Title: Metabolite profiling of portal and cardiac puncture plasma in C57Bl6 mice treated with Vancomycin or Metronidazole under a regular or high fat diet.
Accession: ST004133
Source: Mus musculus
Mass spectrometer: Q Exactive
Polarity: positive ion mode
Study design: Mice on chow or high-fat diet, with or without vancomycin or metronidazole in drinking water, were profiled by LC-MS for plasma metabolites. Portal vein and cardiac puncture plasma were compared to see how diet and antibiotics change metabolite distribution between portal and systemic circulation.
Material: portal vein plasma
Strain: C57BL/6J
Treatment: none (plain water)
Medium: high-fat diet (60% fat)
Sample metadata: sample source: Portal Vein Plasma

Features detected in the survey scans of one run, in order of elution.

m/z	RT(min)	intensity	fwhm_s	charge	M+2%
309.159	7.55	5.3e5	3	1	-
174.123	7.55	1.9e5	5	-	-
306.073	7.56	8.5e5	4	-	-
572.367	7.56	7.3e5	3	1	-
592.333	7.56	4.7e5	3	1	-
238.086	7.56	4.7e5	4	-	-
758.562	7.56	2.9e5	6	1	-
594.349	7.56	2.8e5	2	1	-
206.044	7.56	2.7e5	17	-	-
448.219	7.56	2.5e5	2	-	-
782.562	7.56	1.9e5	5	-	-
130.086	7.56	3.4e5	6	-	-
141.000	7.56	2.6e5	6	-	-
102.127	7.56	2.4e6	5	-	-
119.089	7.56	2.1e6	2	-	-
550.384	7.56	5.1e5	3	1	-
125.130	7.56	5.1e5	3	-	-
151.096	7.57	2.7e5	11	-	-
729.376	7.57	1.9e5	2	1	-
118.122	7.58	1.4e6	2	-	-
164.929	7.58	7.4e5	1	-	-
144.981	7.58	2.1e5	10	-	-
658.304	7.59	7.4e5	4	1	-
578.414	7.59	2.9e5	4	1	-
216.984	7.59	3.4e5	4	-	-
103.130	7.59	1.8e5	14	-	-
164.929	7.60	1.8e6	1	-	-
402.169	7.60	8.4e5	3	1	-
195.002	7.60	4.9e5	4	-	-
470.157	7.60	2.4e5	3	-	-
115.122	7.60	1.7e5	12	-	-
72.080	7.61	1.1e6	2	-	-
80.131	7.61	1.0e6	2	-	-
148.096	7.61	4.1e5	5	1	-
614.335	7.61	3.7e5	4	1	-
173.020	7.61	1.1e6	4	1	-
195.122	7.61	4.1e5	11	-	-
260.184	7.61	3.2e5	3	-	-
164.929	7.61	2.1e6	1	-	-
548.370	7.61	9.7e5	4	1	-
574.380	7.61	6.4e5	4	1	-
300.903	7.61	1.9e5	3	-	-
98.984	7.61	1.8e5	4	-	-
132.101	7.62	1.1e6	3	1	-
245.074	7.62	4.8e5	13	-	-
232.916	7.62	4.7e5	4	-	-
145.169	7.62	2.2e5	11	-	-
284.887	7.62	1.8e5	3	-	-
124.937	7.63	2.3e5	4	-	-
164.929	7.63	1.8e6	2	-	-
132.101	7.63	1.1e6	3	1	-
262.905	7.63	3.3e5	3	-	-
130.122	7.63	2.9e5	3	-	-
100.075	7.63	1.9e5	13	-	-
184.072	7.64	7.4e5	4	-	-
634.304	7.65	6.1e5	4	1	14
400.107	7.65	2.1e5	4	2	-
136.082	7.65	1.9e5	3	-	-
100.111	7.65	2.0e5	13	-	-
206.039	7.65	1.7e5	2	-	-
162.075	7.65	2.4e6	2	1	-
173.200	7.65	3.0e5	14	-	-
396.162	7.65	2.0e5	2	-	-
126.054	7.65	1.9e5	20	-	-
144.981	7.65	1.8e5	3	-	-
102.127	7.66	2.2e6	2	-	-
122.924	7.66	9.3e5	1	-	-
572.367	7.66	4.7e5	2	1	-
86.096	7.66	4.1e5	3	-	-
144.065	7.66	3.2e5	3	-	-
139.122	7.66	2.8e5	12	-	-
612.319	7.66	2.5e5	2	1	-
248.890	7.66	1.9e5	2	-	-
538.384	7.66	2.0e6	3	1	-
550.384	7.66	1.6e6	3	1	-
180.903	7.66	9.1e5	2	-	-
242.924	7.66	6.6e5	2	-	-
650.278	7.66	4.4e5	2	1	-
401.259	7.66	2.1e5	3	2	-
590.355	7.66	2.0e5	2	1	-
174.895	7.67	1.5e6	1	-	-
158.921	7.67	1.1e6	2	-	-
628.294	7.67	2.9e5	2	1	-
189.051	7.67	2.7e5	4	-	-
443.270	7.67	4.1e5	3	2	-
233.077	7.67	3.1e5	5	-	-
264.863	7.67	2.9e5	2	-	-
480.342	7.67	2.6e5	3	1	-
198.875	7.67	1.8e5	2	-	-
258.897	7.68	1.4e6	2	1	15
196.877	7.68	1.4e6	2	-	-
106.950	7.68	6.3e5	9	-	-
588.339	7.68	5.1e5	3	1	-
608.306	7.68	1.8e5	2	-	-
410.845	7.68	1.7e5	1	-	-
576.339	7.68	6.2e5	4	1	10
280.837	7.68	4.3e5	2	-	-
342.858	7.68	3.5e5	2	-	-
364.798	7.68	3.4e5	2	-	-
176.893	7.68	3.2e5	4	-	-
453.734	7.68	2.9e5	3	-	-
174.895	7.69	2.1e6	3	-	-
426.819	7.69	3.9e5	3	-	-
464.199	7.69	3.1e5	2	2	-
123.927	7.69	6.0e5	1	-	-
214.849	7.69	5.6e5	4	-	-
192.909	7.69	4.0e5	4	-	-
510.781	7.69	2.8e5	3	-	-
298.809	7.69	1.7e5	2	-	-
358.832	7.70	1.5e6	4	-	-
296.811	7.70	5.8e5	3	-	-
380.772	7.70	4.5e5	3	-	-
79.989	7.70	3.0e5	1	-	-
464.733	7.70	2.0e5	2	-	-
277.103	7.70	1.8e5	4	-	-
594.740	7.70	1.7e5	3	-	-
442.793	7.70	1.4e6	3	1	36
526.755	7.70	1.1e6	3	1	42
570.342	7.70	5.2e5	4	-	-
610.713	7.70	5.1e5	3	-	-
694.673	7.70	3.3e5	3	-	-
612.712	7.70	2.5e5	3	-	-
778.634	7.70	2.2e5	2	-	-
696.672	7.70	2.0e5	3	-	-
294.841	7.71	8.7e5	3	-	-
626.688	7.71	7.4e5	2	-	-
690.250	7.71	6.7e5	3	1	17
546.724	7.71	4.2e5	2	-	-
210.881	7.71	3.9e5	3	-	-
794.608	7.71	3.6e5	2	-	-
462.763	7.71	2.7e5	2	-	-
796.606	7.71	2.2e5	2	-	-
374.806	7.71	2.3e6	3	1	33
105.110	7.71	1.3e6	7	1	-
252.044	7.71	9.7e5	4	1	-
126.920	7.71	4.9e5	3	-	-
628.686	7.71	4.7e5	2	-	-
710.647	7.71	4.7e5	2	-	-
360.830	7.71	4.2e5	4	-	-
712.646	7.71	3.6e5	2	-	-
774.211	7.71	1.7e5	3	1	-
586.324	7.72	3.7e5	3	1	-
79.989	7.72	3.1e5	2	-	-
631.313	7.72	3.8e5	4	-	-
730.244	7.73	2.7e6	3	1	24
642.252	7.73	1.9e6	4	1	14
714.269	7.73	6.8e5	4	1	-
726.212	7.73	6.3e5	3	-	-
506.359	7.73	3.2e5	2	-	-
71.808	7.73	2.5e5	3	-	-
798.230	7.73	3.6e5	3	-	-
734.238	7.73	2.3e5	3	-	-
86.096	7.74	1.7e6	3	1	-
630.309	7.74	1.2e6	4	-	-
618.252	7.74	6.5e5	3	1	11
207.205	7.74	3.0e5	2	-	-
733.246	7.74	1.9e5	3	-	-
279.937	7.75	5.1e5	3	-	-
750.210	7.75	4.7e5	2	1	-
131.090	7.75	3.8e5	4	-	-
666.252	7.75	1.4e6	3	1	12
223.971	7.75	9.9e5	3	-	-
644.269	7.75	7.5e5	4	1	-
197.974	7.75	5.0e5	3	-	-
363.897	7.75	4.3e5	2	-	-
728.228	7.75	2.7e5	1	-	-
247.127	7.75	2.6e5	2	-	-
347.923	7.75	2.1e5	4	-	-
719.335	7.75	2.1e5	2	-	-
702.212	7.75	2.1e5	3	-	-
632.310	7.75	1.8e5	2	-	-
710.238	7.75	1.7e5	3	-	-
584.307	7.76	1.1e6	3	1	-
261.926	7.76	4.4e5	3	-	-
345.887	7.76	2.1e5	2	-	-
102.054	7.76	1.3e6	2	-	-
84.044	7.76	2.0e5	3	-	-
537.295	7.76	1.8e5	2	-	-
650.278	7.77	4.3e5	3	1	-
263.963	7.77	2.1e5	3	-	-
614.334	7.77	1.9e5	2	-	-
556.276	7.77	1.9e5	4	-	-
566.317	7.77	1.8e6	3	1	-
130.049	7.77	1.1e6	3	1	-
548.355	7.77	3.1e5	3	-	-
245.952	7.77	2.8e5	3	-	-
124.999	7.77	1.9e5	1	-	-
504.335	7.77	1.7e5	2	-	-
180.002	7.77	1.2e6	3	-	-
74.060	7.77	6.5e5	4	-	-
130.086	7.77	2.0e5	3	-	-
207.997	7.78	3.9e5	3	-	-
628.294	7.78	5.5e5	3	1	-
104.070	7.78	5.2e5	4	-	-
580.275	7.78	2.0e5	3	1	-
548.309	7.79	1.5e6	3	1	11
118.064	7.79	2.4e5	2	-	-
282.117	7.79	2.0e5	3	-	-
532.335	7.79	4.0e5	3	1	-
164.028	7.79	3.4e5	3	-	-
